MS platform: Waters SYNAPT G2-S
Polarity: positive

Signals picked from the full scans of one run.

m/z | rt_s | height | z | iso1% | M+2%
789.646 | 1054 | 5.8e2 | - | - | -
539.155 | 1054 | 5.7e2 | - | - | -
282.993 | 1054 | 5.3e2 | - | - | -
658.508 | 1054 | 5.2e2 | - | - | -
212.199 | 1054 | 4.9e2 | - | - | -
839.233 | 1054 | 4.5e2 | - | - | -
496.421 | 1054 | 4.2e2 | - | - | -
119.087 | 1054 | 4.0e2 | - | - | -
371.227 | 1057 | 1.6e3 | - | - | -
228.102 | 1057 | 9.0e2 | - | - | -
439.201 | 1057 | 8.7e2 | - | - | -
731.537 | 1057 | 4.0e2 | - | - | -
133.086 | 1062 | 1.8e3 | - | - | -
781.145 | 1062 | 9.4e2 | - | - | -
786.590 | 1062 | 9.0e2 | - | - | -
261.196 | 1062 | 7.7e2 | - | - | -
328.206 | 1062 | 6.6e2 | - | - | -
235.183 | 1062 | 5.1e2 | - | - | -
355.219 | 1062 | 5.1e2 | - | - | -
665.457 | 1066 | 9.7e2 | - | - | -
225.196 | 1066 | 7.1e2 | - | - | -
372.065 | 1066 | 6.1e2 | - | - | -
814.643 | 1066 | 5.8e2 | - | - | -
267.209 | 1066 | 5.8e2 | - | - | -
546.399 | 1066 | 4.8e2 | - | - | -
125.071 | 1069 | 1.6e3 | - | - | -
259.282 | 1069 | 1.0e3 | - | - | -
564.357 | 1069 | 9.9e2 | - | - | -
269.266 | 1069 | 8.0e2 | - | - | -
761.592 | 1069 | 6.3e2 | - | - | -
696.432 | 1069 | 6.1e2 | - | - | -
279.205 | 1069 | 5.4e2 | - | - | -
537.482 | 1069 | 4.7e2 | - | - | -
308.185 | 1074 | 3.5e3 | 1 | 27 | -
207.033 | 1074 | 2.7e3 | - | - | -
430.387 | 1074 | 1.3e3 | - | - | -
210.186 | 1074 | 1.2e3 | - | - | -
234.185 | 1074 | 9.0e2 | - | - | -
281.188 | 1074 | 6.4e2 | - | - | -
503.306 | 1074 | 6.4e2 | - | - | -
